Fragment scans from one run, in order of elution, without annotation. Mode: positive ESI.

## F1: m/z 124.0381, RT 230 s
116.9691,"4"
124.0380,"100"

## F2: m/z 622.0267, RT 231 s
227.1175,"7"
245.9370,"7"
247.9288,"6"
331.9476,"7"
355.1587,"15"
540.0170,"11"
619.3253,"7"
619.3710,"10"
620.3428,"9"
622.0298,"100"

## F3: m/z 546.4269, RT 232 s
427.3640,"7"
428.3689,"6"
448.3484,"8"
526.9861,"6"
543.2789,"5"
543.3424,"9"
544.2917,"5"
544.3538,"12"
544.4188,"7"
546.4250,"100"

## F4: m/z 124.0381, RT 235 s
113.9583,"9"
124.0391,"100"

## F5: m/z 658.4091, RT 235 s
161.1353,"21"
484.2410,"32"
485.2575,"23"
542.4297,"34"
560.4424,"50"
561.4617,"26"
578.3875,"26"
578.4542,"100"
579.4509,"28"
655.3685,"22"

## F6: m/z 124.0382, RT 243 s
96.0469,"10"
113.9651,"6"
124.0394,"100"

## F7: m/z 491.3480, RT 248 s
101.0708,"71"
159.1131,"44"
173.1301,"24"
263.1803,"24"
455.3202,"29"
456.3382,"28"
464.8749,"25"
473.3320,"49"
489.3178,"100"
491.3504,"81"

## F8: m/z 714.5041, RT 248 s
179.0676,"4"
236.1270,"49"
237.1282,"8"
324.2289,"4"
426.3459,"3"
463.3690,"3"
678.4860,"4"
696.5098,"6"
712.4732,"4"
714.5057,"100"

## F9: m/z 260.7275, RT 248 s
109.0999,"44"
135.1133,"18"
160.1401,"13"
162.1359,"17"
213.1069,"18"
215.1807,"20"
234.1839,"18"
236.1661,"16"
243.2183,"100"
243.7209,"16"

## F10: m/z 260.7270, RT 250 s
129.1391,"92"
149.0582,"87"
179.1421,"81"
186.1545,"84"
193.1560,"81"
200.1721,"81"
238.9315,"84"
239.1914,"89"
243.2094,"100"
252.2238,"95"

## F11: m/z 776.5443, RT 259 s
447.3653,"34"
456.3733,"100"
456.8755,"70"
465.3755,"57"
474.3779,"29"
474.8821,"38"
483.3932,"36"
483.8846,"30"
492.3940,"97"
492.8953,"59"

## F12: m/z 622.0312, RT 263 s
393.9736,"9"
413.9739,"8"
508.8730,"7"
518.3256,"7"
540.0099,"12"
556.2551,"8"
557.2648,"7"
618.8383,"7"
619.2840,"7"
622.0316,"100"

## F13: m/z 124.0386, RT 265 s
123.0556,"100"
124.0081,"9"
124.0383,"68"
124.0771,"15"

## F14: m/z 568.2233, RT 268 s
393.2075,"15"
411.2210,"43"
429.2308,"28"
447.2375,"29"
448.2472,"13"
527.1994,"58"
528.1945,"17"
545.2081,"100"
546.2142,"25"
566.3623,"17"

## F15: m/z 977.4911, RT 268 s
187.1488,"12"
213.1653,"14"
355.2630,"100"
356.2640,"30"
373.2742,"75"
374.2779,"33"
781.5576,"16"
782.5619,"13"
879.5295,"33"
880.5410,"18"

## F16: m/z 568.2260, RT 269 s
289.2152,"18"
393.2067,"18"
411.2182,"38"
429.2310,"35"
447.2430,"46"
453.3336,"23"
527.1959,"53"
545.2079,"100"
546.2011,"31"
565.3671,"28"

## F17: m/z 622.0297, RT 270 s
243.9410,"5"
245.9378,"5"
331.9526,"8"
592.3998,"5"
603.2371,"6"
619.3182,"5"
619.4504,"6"
619.4859,"9"
620.4662,"14"
622.0298,"100"

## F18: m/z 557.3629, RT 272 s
355.2593,"14"
356.2733,"10"
441.3893,"16"
457.3171,"11"
459.3932,"100"
460.3999,"47"
461.3994,"14"
477.4039,"11"
554.2477,"44"
555.2401,"14"

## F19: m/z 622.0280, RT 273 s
185.1340,"7"
245.9388,"11"
346.1685,"8"
391.2196,"8"
393.9770,"10"
477.9847,"11"
493.2887,"7"
619.5781,"8"
620.4695,"21"
622.0291,"100"

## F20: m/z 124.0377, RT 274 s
84.9609,"11"
124.0386,"100"

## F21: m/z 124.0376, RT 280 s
84.9580,"100"

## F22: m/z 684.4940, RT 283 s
206.1186,"21"
207.1231,"5"
525.2952,"3"
630.4658,"5"
648.4660,"5"
666.4843,"6"
667.4686,"4"
682.2916,"3"
682.4744,"4"
684.4931,"100"

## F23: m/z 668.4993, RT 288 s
177.0526,"11"
206.1160,"51"
414.3297,"11"
457.3778,"15"
475.3863,"16"
476.3889,"11"
650.4901,"50"
651.4978,"26"
666.4404,"77"
668.4974,"100"

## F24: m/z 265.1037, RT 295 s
156.0710,"6"
193.0473,"5"
215.1197,"7"
223.1194,"6"
242.1366,"4"
245.1379,"6"
254.1427,"5"
260.1538,"6"
263.1533,"4"
265.1031,"100"

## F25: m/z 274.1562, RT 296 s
131.9792,"49"
133.0059,"40"
154.9903,"37"
224.1253,"93"
225.1216,"43"
233.1266,"100"
259.1861,"39"
263.1512,"79"
272.1570,"98"
274.1557,"46"

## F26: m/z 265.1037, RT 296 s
145.1069,"6"
149.1237,"5"
196.0934,"6"
200.1196,"5"
224.1235,"20"
241.9752,"6"
242.1337,"9"
251.1272,"5"
263.1533,"9"
265.1037,"100"

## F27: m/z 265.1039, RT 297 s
120.0909,"11"
169.0905,"12"
194.1241,"12"
209.0362,"10"
224.1239,"30"
233.1247,"12"
242.1319,"23"
245.1357,"12"
251.1420,"28"
265.1014,"100"

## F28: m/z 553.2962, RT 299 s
85.0289,"9"
107.0853,"7"
161.1330,"9"
274.1056,"7"
505.8429,"8"
509.2803,"7"
518.3452,"7"
536.3580,"8"
551.3320,"7"
553.2946,"100"

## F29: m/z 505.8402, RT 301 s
446.8153,"11"
447.3163,"9"
455.8200,"11"
456.3261,"10"
464.8257,"18"
465.3304,"9"
473.8364,"23"
474.3282,"10"
482.8336,"9"
505.8401,"100"

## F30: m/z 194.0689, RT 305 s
113.0549,"96"
150.1191,"89"
163.0342,"86"
164.9794,"75"
170.9686,"75"
172.1640,"100"

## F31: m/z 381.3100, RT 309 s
163.0774,"15"
165.0925,"9"
175.1115,"7"
257.1968,"13"
292.2253,"17"
346.2784,"18"
347.2776,"8"
363.3009,"58"
364.2992,"20"
381.3138,"100"

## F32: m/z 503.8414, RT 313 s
409.8355,"27"
410.3341,"36"
418.8373,"88"
419.3367,"52"
419.8373,"16"
427.8433,"100"
428.3454,"68"
428.8487,"21"
436.8419,"32"
501.3931,"16"

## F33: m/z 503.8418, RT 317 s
201.1633,"20"
409.8313,"28"
410.3349,"17"
418.8406,"63"
419.3401,"48"
427.8426,"100"
428.3430,"52"
436.8500,"23"
469.3318,"27"
487.3364,"31"

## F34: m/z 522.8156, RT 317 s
446.8103,"12"
457.8850,"9"
486.7943,"7"
496.3072,"7"
498.4935,"10"
505.3042,"9"
507.4982,"7"
513.8096,"8"
521.3051,"7"
522.8153,"100"

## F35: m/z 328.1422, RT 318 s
181.0850,"22"
229.1038,"21"
245.1171,"36"
254.1512,"23"
268.1233,"30"
289.1260,"69"
298.1288,"100"
310.1353,"30"
311.1302,"23"
328.1427,"85"

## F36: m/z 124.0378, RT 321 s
78.0340,"10"
106.0310,"18"
124.0386,"100"

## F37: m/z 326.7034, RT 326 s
230.1420,"19"
232.1539,"27"
241.1537,"23"
256.1563,"18"
259.1678,"16"
274.1713,"22"
303.6862,"100"
304.1825,"23"
315.1958,"77"
315.6966,"24"

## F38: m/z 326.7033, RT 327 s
241.1553,"25"
247.1551,"13"
256.1544,"16"
259.1591,"13"
303.6865,"100"
304.1880,"28"
315.1967,"75"
315.6966,"28"
324.1992,"11"
326.7020,"15"

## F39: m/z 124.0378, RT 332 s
115.9629,"11"
122.0053,"19"
124.0414,"100"

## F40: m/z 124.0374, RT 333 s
90.9478,"11"
108.9582,"10"
113.9586,"11"
124.0395,"100"

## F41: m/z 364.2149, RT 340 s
98.9755,"14"
158.9882,"18"
177.0008,"26"
195.0177,"17"
332.1913,"22"
341.2002,"12"
343.7025,"23"
344.2035,"12"
352.7074,"100"
353.7040,"15"

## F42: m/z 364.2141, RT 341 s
135.1174,"16"
158.9950,"25"
177.0074,"25"
179.1486,"9"
332.1972,"9"
341.2094,"18"
343.7051,"10"
352.7055,"100"
353.2071,"18"
364.2184,"12"

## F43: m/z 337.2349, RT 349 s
230.1549,"3"
248.1602,"5"
266.1773,"4"
307.2005,"17"
307.7046,"5"
316.1869,"5"
316.2093,"6"
335.1734,"3"
335.2191,"8"
337.2348,"100"

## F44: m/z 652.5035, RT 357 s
206.1156,"27"
277.1939,"8"
355.2613,"6"
373.2669,"7"
391.2810,"14"
392.2845,"5"
399.2658,"5"
410.8390,"7"
420.3515,"14"
652.5065,"100"

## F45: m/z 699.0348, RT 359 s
419.8450,"64"
420.3477,"51"
420.8470,"27"
428.8489,"61"
429.8404,"29"
437.8540,"41"
438.3526,"30"
447.3649,"23"
455.8725,"100"
456.3608,"46"

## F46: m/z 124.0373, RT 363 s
84.9602,"25"
120.9870,"18"
124.0400,"100"

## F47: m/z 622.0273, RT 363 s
138.0503,"5"
245.9353,"10"
338.1435,"4"
435.2482,"5"
515.1260,"4"
540.0032,"9"
541.0207,"5"
619.3922,"10"
620.4045,"6"
622.0273,"100"

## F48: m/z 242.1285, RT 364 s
77.0266,"10"
133.9727,"5"
138.0824,"6"
139.0895,"7"
177.1283,"8"
182.0891,"9"
185.8335,"8"
202.2079,"7"
204.9811,"6"
242.1264,"100"

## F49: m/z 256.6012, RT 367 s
107.0867,"24"
116.9710,"17"
119.0905,"16"
133.0662,"19"
135.0788,"100"
168.0388,"18"
225.0207,"21"
234.1255,"21"
245.0928,"27"
254.0908,"19"

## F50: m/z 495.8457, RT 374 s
109.0994,"23"
410.8367,"100"
411.3456,"51"
419.8486,"74"
420.3442,"55"
427.8440,"45"
428.8491,"46"
429.3577,"42"
437.3376,"29"
455.3496,"51"

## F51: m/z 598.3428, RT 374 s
162.0526,"45"
175.1444,"7"
208.0597,"100"
209.0587,"7"
355.2633,"35"
462.2650,"9"
575.3264,"23"
576.3331,"11"
593.3328,"20"
594.3357,"7"

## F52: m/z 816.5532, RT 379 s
206.1185,"100"
277.1901,"47"
285.2427,"81"
426.2617,"80"
632.4763,"35"
780.5347,"55"
781.5305,"30"
798.5436,"31"
799.5440,"32"
816.5552,"80"

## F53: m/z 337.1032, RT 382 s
160.0181,"7"
213.1201,"9"
222.1287,"10"
231.1320,"8"
250.1375,"7"
315.1367,"10"
331.2129,"9"
335.0870,"7"
335.2171,"25"
337.1047,"100"

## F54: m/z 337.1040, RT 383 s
128.0714,"8"
171.0991,"6"
219.0403,"6"
237.2662,"6"
255.0659,"8"
277.1502,"6"
298.0364,"6"
335.1315,"6"
335.2254,"11"
337.1046,"100"

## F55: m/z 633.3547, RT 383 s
117.0689,"7"
130.0861,"5"
133.1020,"5"
144.1031,"6"
161.1348,"4"
175.0624,"7"
288.1226,"5"
434.7534,"5"
472.3337,"5"
633.3574,"100"

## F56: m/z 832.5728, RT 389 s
297.1868,"5"
299.2560,"100"
300.2603,"28"
313.2899,"5"
437.1958,"48"
437.2612,"5"
438.1961,"20"
440.2780,"70"
441.2803,"22"
754.1197,"5"

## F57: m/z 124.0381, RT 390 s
122.5487,"8"
123.0542,"100"
124.0388,"53"
124.0868,"12"

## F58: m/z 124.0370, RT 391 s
80.0480,"18"
95.0119,"18"
124.0377,"100"

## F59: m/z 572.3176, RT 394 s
122.0597,"11"
140.0689,"10"
158.0807,"30"
176.0888,"27"
299.2564,"100"
300.2618,"23"
500.2843,"15"
518.2889,"37"
519.2905,"10"
572.3185,"67"

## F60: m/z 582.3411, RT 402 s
146.0602,"19"
174.0536,"8"
192.0649,"100"
193.0706,"7"
355.2645,"25"
356.2651,"7"
373.2628,"7"
564.3353,"6"
580.3645,"5"
582.3344,"6"

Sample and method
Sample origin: Mus musculus
MS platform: maXis
Study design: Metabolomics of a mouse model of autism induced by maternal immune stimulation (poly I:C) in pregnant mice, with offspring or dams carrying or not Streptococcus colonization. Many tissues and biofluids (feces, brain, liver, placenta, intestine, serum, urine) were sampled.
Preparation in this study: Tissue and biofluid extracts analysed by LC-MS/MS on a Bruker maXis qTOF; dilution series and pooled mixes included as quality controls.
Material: feces
Dataset: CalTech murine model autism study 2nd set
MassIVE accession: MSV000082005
